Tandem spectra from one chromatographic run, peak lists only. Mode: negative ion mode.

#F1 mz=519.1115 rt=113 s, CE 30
- major: 341.086
- dominant: 289.074

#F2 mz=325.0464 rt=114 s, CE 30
- major: 149.022	203.074
- dominant: 109.029

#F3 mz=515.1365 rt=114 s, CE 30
- dominant: 191.057

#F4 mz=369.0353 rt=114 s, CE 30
- dominant: 173.048

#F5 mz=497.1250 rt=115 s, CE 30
- minor: 179.035	203.071	205.051	239.054	451.126
- major: 137.024	245.082	341.088
- dominant: 289.071

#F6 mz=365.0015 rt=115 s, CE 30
- dominant: 120.995

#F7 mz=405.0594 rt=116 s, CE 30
- dominant: 115.005

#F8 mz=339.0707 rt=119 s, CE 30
- dominant: 177.019

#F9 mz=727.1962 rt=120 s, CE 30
- dominant: 199.025	727.195

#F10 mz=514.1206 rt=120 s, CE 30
- dominant: 478.182

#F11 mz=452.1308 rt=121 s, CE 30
- dominant: 290.074

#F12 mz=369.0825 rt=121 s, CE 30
- dominant: 207.053

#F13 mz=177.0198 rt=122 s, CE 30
- dominant: 105.033

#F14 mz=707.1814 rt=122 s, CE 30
- minor: 353.085
- major: 533.127
- dominant: 191.057	707.188

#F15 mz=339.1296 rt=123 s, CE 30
- minor: 133.029
- dominant: 177.020

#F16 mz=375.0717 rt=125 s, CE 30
- dominant: 177.019

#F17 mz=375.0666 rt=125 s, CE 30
- dominant: 177.019

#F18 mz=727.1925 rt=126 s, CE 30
- dominant: 160.612

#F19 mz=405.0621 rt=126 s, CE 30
- dominant: 175.026

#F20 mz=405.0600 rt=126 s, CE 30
- dominant: 175.026

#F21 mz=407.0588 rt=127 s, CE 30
- dominant: 177.020

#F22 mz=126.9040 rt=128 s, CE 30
- dominant: 120.296

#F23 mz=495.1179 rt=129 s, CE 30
- dominant: 165.019

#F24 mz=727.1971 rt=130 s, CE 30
- dominant: 175.025	199.024	217.038

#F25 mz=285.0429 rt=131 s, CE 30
- dominant: 119.049

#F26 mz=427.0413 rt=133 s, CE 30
- major: 179.038
- dominant: 207.050

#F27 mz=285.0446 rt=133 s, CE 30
- dominant: 119.050

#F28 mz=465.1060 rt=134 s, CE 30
- dominant: 285.040

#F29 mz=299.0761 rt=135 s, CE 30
- dominant: 137.023

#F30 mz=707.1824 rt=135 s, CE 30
- minor: 173.047	271.096
- major: 353.088
- dominant: 191.056	707.187

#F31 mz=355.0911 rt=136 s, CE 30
- minor: 202.319
- dominant: 135.046

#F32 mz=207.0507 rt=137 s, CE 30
- dominant: 129.019

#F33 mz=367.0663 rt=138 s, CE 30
- dominant: 137.025

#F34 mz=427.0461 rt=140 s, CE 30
- minor: 109.038
- dominant: 391.062

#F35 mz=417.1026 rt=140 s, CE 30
- dominant: 152.011

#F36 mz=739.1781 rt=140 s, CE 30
- dominant: 207.051

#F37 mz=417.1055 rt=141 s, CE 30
- dominant: 152.012

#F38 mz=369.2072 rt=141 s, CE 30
- trace: 109.029	127.040	135.045	147.029	207.134
- minor: 129.019
- dominant: 207.051

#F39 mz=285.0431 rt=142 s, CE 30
- dominant: 119.050

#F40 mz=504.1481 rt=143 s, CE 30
- dominant: 384.098

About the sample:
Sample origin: Ipomoea batatas
Acquired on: Shimadzu LCMS-9030
Study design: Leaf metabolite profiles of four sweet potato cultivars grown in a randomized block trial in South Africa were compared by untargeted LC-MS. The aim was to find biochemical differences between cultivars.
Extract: 80% methanol
Material: leaves
Strain: Bellevue
Method: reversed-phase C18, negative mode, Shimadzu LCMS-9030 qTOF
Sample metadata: chromatography: Reversed phase; Shim pack Velox C18 (100 x 2.1 mm, 2.7 um)
Title: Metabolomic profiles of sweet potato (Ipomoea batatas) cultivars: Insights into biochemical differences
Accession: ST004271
